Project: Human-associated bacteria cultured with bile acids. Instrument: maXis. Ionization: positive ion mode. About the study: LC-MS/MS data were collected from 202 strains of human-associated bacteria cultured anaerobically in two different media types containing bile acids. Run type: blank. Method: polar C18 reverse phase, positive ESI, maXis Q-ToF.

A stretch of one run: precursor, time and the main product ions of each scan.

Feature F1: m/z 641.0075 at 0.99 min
[602.0284, 100],
[641.0054, 31],
[253.9539, 30],
[291.9732, 22],
[499.8815, 22],
[502.5394, 22],
[473.7898, 21],
[533.4590, 20],
[540.0167, 20],
[310.9903, 19],
[495.1131, 19],
[323.0577, 18],
[522.0136, 18],
[488.9135, 15],
[542.0485, 15],
[622.0485, 14],
[537.8588, 13],
[610.7682, 13],
[415.9733, 12],
[475.8064, 12],
[500.1748, 12],
[330.9734, 11],
[502.2514, 10]

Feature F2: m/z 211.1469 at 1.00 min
[84.9587, 100],
[138.1270, 58],
[188.9384, 21],
[166.1134, 16],
[185.8539, 16],
[211.1495, 16],
[90.9026, 15],
[149.0399, 14],
[202.9495, 14],
[103.9245, 13],
[152.0559, 13],
[143.0073, 12],
[100.0752, 12],
[101.9504, 12],
[125.9899, 11],
[155.0033, 11],
[131.9825, 11],
[139.0059, 11],
[183.0001, 11],
[99.0606, 10],
[133.9104, 10],
[181.9193, 10],
[174.9855, 8],
[180.9046, 8],
[131.9260, 8],
[147.9514, 8],
[101.8485, 6],
[193.9380, 6]

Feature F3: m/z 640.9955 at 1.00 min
[602.0228, 100],
[622.0396, 58],
[603.0204, 50],
[548.9827, 34],
[501.9873, 30],
[558.8903, 30],
[453.0921, 27],
[519.9936, 27],
[385.8456, 25],
[640.9918, 25],
[504.7319, 24],
[583.4962, 24],
[574.4424, 21],
[464.9084, 21],
[359.9665, 20],
[492.3485, 19],
[563.9233, 17],
[266.8748, 16],
[517.9882, 16]

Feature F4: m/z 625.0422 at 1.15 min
[622.0283, 100],
[623.0315, 17],
[540.0056, 14],
[477.9890, 5],
[558.0153, 5]

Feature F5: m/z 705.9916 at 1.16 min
[644.0087, 100],
[602.0198, 44],
[705.9893, 22],
[267.9778, 12],
[598.1449, 11],
[88.0482, 11],
[548.7614, 10],
[561.5139, 10],
[623.0256, 9],
[345.9052, 9],
[666.9698, 9],
[132.9916, 9],
[321.9238, 8],
[492.9350, 8],
[695.6662, 8],
[426.2021, 7],
[538.0141, 7],
[391.8416, 7],
[449.9227, 7],
[622.0307, 7],
[604.6398, 6],
[647.0296, 6],
[522.8646, 5]

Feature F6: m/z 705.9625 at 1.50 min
[644.0091, 100],
[622.0176, 21],
[685.9676, 19],
[602.0327, 19],
[351.9572, 13],
[83.0605, 13],
[566.1616, 12],
[645.0447, 12],
[115.0199, 12],
[477.9901, 11],
[502.8386, 11],
[595.6539, 11],
[698.0068, 11],
[84.9114, 10],
[289.8429, 10],
[514.8155, 10],
[580.7977, 10],
[667.0001, 10],
[84.9621, 9],
[532.7715, 9],
[396.9304, 9],
[488.7838, 8],
[572.7186, 8],
[313.8910, 8],
[557.8204, 8],
[590.9504, 8],
[586.2103, 8],
[88.9516, 7],
[388.8954, 7],
[574.7363, 7],
[548.7865, 6],
[647.0096, 6],
[582.0317, 6],
[649.5347, 6]

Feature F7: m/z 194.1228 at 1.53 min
[135.0437, 100],
[107.0496, 36],
[116.9636, 16],
[154.0736, 12],
[194.1193, 11],
[108.0508, 8],
[158.9365, 8],
[163.0397, 8],
[164.0351, 7],
[78.9967, 7],
[121.0748, 7],
[152.0285, 7],
[98.0588, 7],
[161.0088, 7],
[84.9617, 6],
[93.9550, 6],
[133.0769, 6],
[124.1111, 6],
[180.9091, 6],
[164.9897, 6],
[132.9078, 5],
[118.9453, 5],
[150.1114, 5],
[86.9531, 4],
[157.0202, 4]

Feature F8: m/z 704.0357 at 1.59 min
[644.0103, 100],
[83.0605, 26],
[622.0217, 24],
[631.6769, 15],
[602.0287, 14],
[644.6031, 13],
[692.9381, 13],
[470.8150, 12],
[595.8788, 12],
[677.9852, 11],
[266.9352, 11],
[539.8052, 10],
[391.9814, 10],
[604.7474, 8],
[517.9484, 8],
[477.9572, 8],
[622.9592, 7],
[685.9677, 7],
[371.9461, 7],
[425.8986, 7],
[511.8397, 7],
[499.9268, 6],
[619.8300, 6],
[541.0045, 6],
[603.0332, 6],
[618.9838, 6],
[659.9776, 5]

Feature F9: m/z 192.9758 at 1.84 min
[135.0434, 100],
[107.0492, 39],
[155.0803, 13],
[162.9719, 10],
[153.9740, 9],
[116.9645, 9],
[77.0364, 9],
[97.9726, 9],
[157.9315, 9],
[80.9430, 8],
[80.9972, 8],
[96.0438, 8],
[170.9638, 8],
[177.9482, 8],
[186.8812, 7],
[119.9639, 7],
[168.9235, 7],
[118.9589, 6],
[182.9293, 6],
[117.9943, 6],
[84.9573, 6],
[118.9430, 5],
[164.0969, 5],
[136.0505, 4]

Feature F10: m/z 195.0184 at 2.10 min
[135.0438, 100],
[149.0108, 15],
[164.9872, 11],
[125.0731, 10],
[124.1135, 10],
[84.9592, 9],
[108.0454, 9],
[109.1018, 8],
[169.1337, 8],
[180.9091, 8],
[90.0612, 7],
[90.9476, 7],
[134.9457, 7],
[98.0588, 7],
[166.0453, 7],
[104.0624, 6],
[153.9127, 6],
[154.0731, 6],
[116.9638, 6],
[167.0633, 6],
[174.9861, 6]

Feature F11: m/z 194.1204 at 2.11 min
[135.0439, 100],
[136.0489, 15],
[188.9254, 14],
[107.0531, 12],
[194.1212, 11],
[108.9900, 10],
[152.0573, 7],
[131.0072, 7],
[146.9722, 6],
[128.9643, 6],
[149.0154, 6],
[79.0504, 6],
[141.0650, 5],
[144.9592, 5],
[182.9940, 5],
[100.9342, 5],
[134.0444, 5],
[104.0562, 5],
[105.0677, 5],
[168.9253, 5],
[108.0552, 5],
[179.9690, 4],
[101.9379, 4],
[151.0271, 4],
[98.9754, 4],
[178.9179, 4],
[125.0385, 3],
[138.0225, 3]

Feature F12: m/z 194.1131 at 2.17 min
[135.0445, 100],
[107.0478, 41],
[168.9251, 13],
[108.0521, 10],
[136.0520, 10],
[153.0670, 7],
[186.9324, 7],
[85.9451, 7],
[158.9788, 5],
[80.9892, 5],
[81.0343, 5],
[148.9816, 5],
[128.9259, 4],
[94.0664, 4],
[98.9555, 4],
[102.9662, 4],
[137.0396, 4],
[101.9417, 4],
[134.9738, 4],
[140.9502, 4],
[82.9359, 4],
[121.0771, 4],
[146.9730, 4],
[100.9296, 4],
[128.9471, 4],
[90.9464, 3],
[138.9688, 3],
[145.9299, 3],
[188.9668, 3],
[149.9509, 3],
[154.0712, 3]

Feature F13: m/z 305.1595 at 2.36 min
[305.1573, 100],
[193.8303, 15],
[144.9958, 13],
[84.9612, 12],
[222.8734, 11],
[115.0740, 10],
[177.0061, 10],
[193.0877, 10],
[230.9685, 10],
[236.9070, 10],
[179.9870, 9],
[232.8780, 9],
[215.0703, 9],
[228.1327, 9],
[194.9973, 9],
[130.9828, 8],
[190.0612, 8],
[248.9050, 8],
[201.0785, 8],
[248.9224, 8],
[286.9356, 6],
[186.0237, 5]

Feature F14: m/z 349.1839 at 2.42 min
[349.1807, 100],
[227.9303, 19],
[207.0209, 18],
[250.9863, 17],
[283.8626, 16],
[176.9401, 15],
[135.0648, 15],
[204.9804, 13],
[240.9902, 13],
[97.0682, 13],
[313.9346, 13],
[210.8588, 13],
[116.0915, 12],
[197.0539, 12],
[242.9896, 12],
[300.9186, 11],
[100.9717, 11],
[101.9909, 11],
[142.9676, 11],
[183.0053, 11],
[261.0389, 11],
[266.9344, 11],
[331.0030, 11],
[197.1352, 11],
[196.8996, 10],
[234.9176, 10],
[232.9265, 10],
[310.8561, 10],
[84.9596, 10],
[143.8807, 9],
[252.9250, 9],
[87.9945, 9],
[264.9059, 9],
[80.9490, 8],
[90.9454, 8],
[131.0069, 8]

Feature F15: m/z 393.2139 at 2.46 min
[393.2093, 100],
[100.9725, 11],
[281.8454, 10],
[189.0228, 8],
[316.9073, 7],
[149.0068, 6],
[268.8857, 6],
[126.1260, 6],
[225.0848, 6],
[287.9472, 6],
[182.9958, 6],
[208.8461, 5],
[247.8955, 5],
[214.9206, 5],
[176.0373, 5],
[99.9897, 5],
[212.9867, 5],
[307.9938, 5],
[391.1561, 5],
[143.9755, 5],
[173.0490, 5],
[254.9330, 5],
[273.0727, 5],
[301.9048, 5],
[98.9862, 5],
[346.8943, 5],
[117.9634, 5],
[329.2036, 4],
[224.9318, 4],
[91.0535, 4],
[203.9194, 4],
[345.9572, 4],
[352.7878, 4],
[386.9150, 4],
[287.8267, 4]

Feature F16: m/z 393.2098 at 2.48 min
[393.2130, 100],
[149.0127, 11],
[247.9326, 11],
[331.9556, 9],
[300.1320, 6],
[247.0263, 6],
[93.0438, 6],
[249.0345, 6],
[368.8602, 6],
[224.9642, 6],
[373.9505, 6],
[290.0259, 5],
[212.9698, 5],
[319.9451, 5],
[107.0296, 5],
[289.9347, 5],
[368.4519, 5],
[184.9379, 5],
[332.1926, 5],
[130.9993, 5],
[139.0125, 5],
[198.8922, 5],
[217.0942, 5],
[247.9727, 5],
[265.8900, 5],
[310.9943, 5],
[278.8683, 5],
[290.9378, 5],
[311.9307, 5],
[372.8733, 5],
[214.0029, 4],
[205.1008, 4],
[258.9777, 4],
[263.1749, 4],
[297.0638, 4],
[136.9158, 4]

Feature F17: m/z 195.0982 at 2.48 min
[135.0442, 100],
[107.0489, 71],
[124.1103, 10],
[84.9603, 9],
[92.9012, 8],
[113.9440, 7],
[152.1086, 7],
[163.9670, 7],
[149.0553, 7],
[108.0521, 6],
[186.9325, 6],
[112.0454, 6],
[136.0558, 6],
[91.0525, 5],
[154.0758, 5],
[85.9446, 5],
[132.8939, 5],
[150.8986, 5],
[82.9326, 5],
[147.0788, 5],
[111.9716, 5],
[155.0854, 4],
[116.9127, 4],
[167.0400, 4],
[161.0106, 4],
[136.9541, 4],
[114.1274, 3]

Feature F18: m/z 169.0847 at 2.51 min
[84.9590, 100],
[102.9698, 14],
[112.0226, 11],
[113.0847, 10],
[88.9101, 8],
[149.0426, 8],
[79.0559, 8],
[89.9378, 7],
[78.9971, 7],
[96.9373, 6],
[121.0765, 6],
[86.9530, 6],
[98.0607, 6],
[126.9957, 6],
[88.9497, 6],
[123.0792, 5],
[155.0138, 4]

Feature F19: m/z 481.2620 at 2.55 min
[481.2625, 100],
[280.9310, 11],
[398.9307, 10],
[130.1025, 10],
[312.0896, 9],
[424.8706, 9],
[360.9291, 8],
[373.8709, 8],
[115.9576, 8],
[309.0573, 8],
[129.1003, 7],
[163.1424, 7],
[335.8435, 7],
[409.9447, 7],
[376.9735, 6],
[350.9688, 6],
[147.0786, 6],
[271.9040, 6],
[315.1493, 6],
[285.0557, 6],
[479.2123, 6],
[132.9865, 5],
[366.9338, 5],
[344.9684, 5],
[374.9541, 5],
[221.0483, 5],
[336.1453, 5],
[368.8441, 5],
[388.9030, 5],
[210.0389, 5],
[386.8515, 5],
[478.1837, 5],
[370.9480, 4],
[455.9998, 4],
[264.8843, 3],
[308.1032, 3]

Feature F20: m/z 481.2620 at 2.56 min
[481.2613, 100],
[176.8951, 10],
[297.8973, 9],
[179.0385, 8],
[394.9101, 8],
[364.8456, 8],
[109.0677, 7],
[287.0110, 7],
[240.8548, 6],
[164.9470, 6],
[395.2173, 6],
[220.9427, 6],
[222.9347, 6],
[232.9004, 6],
[91.0411, 5],
[304.1248, 5],
[84.0782, 5],
[90.9776, 5],
[305.9457, 5],
[82.0666, 5],
[274.1409, 5],
[378.8681, 5],
[392.8537, 5],
[215.0591, 5],
[304.0692, 5],
[330.9204, 5],
[369.0663, 5],
[145.0210, 5],
[112.9898, 5],
[188.9561, 5],
[384.9094, 4],
[210.0106, 4],
[297.9766, 4],
[352.8181, 4],
[280.9111, 4],
[336.8997, 4]

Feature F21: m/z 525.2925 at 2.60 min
[525.2887, 100],
[398.9512, 15],
[188.9243, 11],
[384.8615, 11],
[400.7840, 10],
[386.1377, 10],
[267.9276, 10],
[382.8625, 9],
[232.0911, 9],
[364.8648, 9],
[455.7946, 9],
[363.0231, 9],
[303.1778, 9],
[325.3956, 8],
[354.8805, 8],
[438.1136, 8],
[395.2855, 7],
[370.8770, 7],
[430.9290, 7],
[217.1288, 7],
[385.9732, 7],
[317.0231, 7],
[395.0021, 6],
[416.9287, 6],
[227.9266, 6],
[334.0984, 6],
[465.0199, 5],
[216.9216, 5],
[277.0322, 5],
[440.8327, 5],
[201.1149, 4],
[274.1858, 4],
[485.0577, 4]

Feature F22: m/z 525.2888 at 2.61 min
[525.2886, 100],
[221.0629, 11],
[261.0630, 10],
[496.4878, 9],
[298.9498, 9],
[384.7827, 9],
[368.9007, 8],
[193.1482, 8],
[150.0691, 8],
[331.0935, 8],
[438.7652, 8],
[307.0420, 7],
[151.0037, 7],
[342.0211, 7],
[411.0453, 7],
[317.9397, 6],
[394.9660, 6],
[446.8927, 6],
[479.1451, 6],
[158.9291, 6],
[357.1853, 6],
[377.0392, 6],
[224.9355, 6],
[194.9252, 5],
[211.0749, 5],
[359.9655, 5],
[506.8024, 5],
[266.1165, 5],
[295.1078, 5],
[332.9672, 4]

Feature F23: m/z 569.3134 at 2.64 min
[569.3101, 100],
[135.0316, 8],
[368.9823, 8],
[322.0290, 7],
[467.3861, 7],
[401.1933, 7],
[446.9338, 7],
[259.0733, 7],
[155.0722, 7],
[413.8176, 6],
[330.2196, 6],
[402.1675, 6],
[514.6869, 6],
[227.1145, 6],
[255.9695, 6],
[166.9772, 6],
[352.9134, 6],
[245.1235, 5],
[260.9236, 5],
[296.8964, 5],
[310.9256, 5],
[365.4238, 5],
[347.0587, 5],
[566.2830, 5],
[289.0668, 5],
[330.9325, 5],
[346.9958, 5],
[467.9043, 4],
[474.9870, 4],
[481.0112, 4],
[356.9445, 4]

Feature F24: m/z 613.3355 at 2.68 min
[613.3426, 100],
[476.0114, 20],
[445.9218, 15],
[217.1335, 13],
[98.0981, 13],
[316.7872, 12],
[375.0471, 12],
[457.8489, 12],
[477.3047, 11],
[154.0011, 11],
[196.9040, 11],
[372.8899, 11],
[205.8974, 11],
[378.9663, 11],
[406.8814, 11],
[425.8602, 11],
[444.4528, 11],
[458.6695, 11],
[498.3154, 11],
[557.9715, 10],
[393.9174, 10],
[488.9489, 10],
[541.1541, 10],
[450.9612, 9],
[228.0671, 9],
[276.8922, 9],
[430.7777, 9],
[570.9518, 9],
[318.9925, 8],
[332.9235, 8],
[355.0588, 7],
[470.7896, 7],
[491.3023, 7],
[567.3405, 7],
[492.8820, 7],
[402.2129, 6]

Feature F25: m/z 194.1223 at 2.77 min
[135.0446, 100],
[107.0492, 75],
[194.1197, 16],
[98.0584, 15],
[108.0511, 12],
[136.0463, 10],
[109.0531, 7],
[192.1170, 6],
[125.9390, 6],
[141.1348, 6],
[172.9541, 5],
[124.1115, 5],
[86.0981, 5],
[115.9442, 5],
[110.9742, 4],
[152.9366, 4],
[147.9512, 4],
[84.9627, 4],
[155.0324, 4],
[95.0471, 4],
[183.9140, 4],
[138.0532, 3]

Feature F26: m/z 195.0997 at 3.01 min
[107.0490, 100],
[135.0433, 99],
[136.0450, 20],
[169.1331, 16],
[98.0612, 15],
[115.0060, 8],
[152.9355, 6],
[136.0721, 6],
[83.9293, 6],
[98.9871, 6],
[104.9086, 6],
[178.1394, 6],
[82.9445, 5],
[174.9720, 5],
[82.9309, 5],
[150.1141, 5],
[149.0552, 5],
[122.9179, 4]

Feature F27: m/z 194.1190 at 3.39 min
[135.0429, 100],
[107.0500, 94],
[108.0532, 22],
[194.1207, 12],
[82.9348, 9],
[165.9399, 7],
[189.9561, 7],
[164.9835, 7],
[102.9716, 7],
[112.0367, 6],
[136.0490, 6],
[131.0837, 6],
[95.0249, 6],
[192.1025, 5],
[135.0683, 5],
[97.9638, 5],
[152.1161, 5],
[84.9581, 5],
[152.9492, 5],
[154.0723, 5],
[160.9108, 5],
[105.0675, 5],
[120.9755, 5],
[121.0741, 4],
[136.0764, 4],
[174.1396, 4],
[171.0349, 4],
[111.9354, 3]

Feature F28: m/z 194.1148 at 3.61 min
[135.0440, 100],
[107.0495, 60],
[136.0475, 22],
[171.0506, 20],
[139.0532, 8],
[182.9371, 7],
[127.0147, 7],
[144.9301, 7],
[105.0720, 6],
[150.9371, 6],
[166.1000, 5],
[98.0608, 5],
[139.0064, 5],
[170.0620, 4]

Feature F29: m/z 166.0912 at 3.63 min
[84.9598, 100],
[120.0811, 15],
[121.0307, 11],
[102.9712, 9],
[124.0823, 8],
[113.9664, 6],
[83.0620, 6],
[110.0740, 6],
[91.0562, 5],
[139.1248, 5],
[117.9354, 5],
[103.0458, 5],
[158.9700, 4],
[95.0638, 4],
[115.0530, 4],
[148.0365, 4],
[98.9535, 4],
[122.0804, 3]

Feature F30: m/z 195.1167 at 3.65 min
[135.0435, 100],
[107.0479, 69],
[149.1149, 15],
[84.9592, 15],
[79.0553, 9],
[147.9586, 9],
[136.9312, 8],
[140.0007, 8],
[138.9513, 8],
[148.1178, 7],
[103.0524, 7],
[193.0421, 7],
[153.0667, 7],
[159.0981, 7],
[195.1134, 7],
[149.0167, 7],
[113.9403, 6],
[137.0076, 6],
[140.9165, 6],
[107.9510, 6],
[154.9941, 6],
[110.0960, 6],
[136.0386, 6],
[77.0370, 5],
[181.1028, 5]
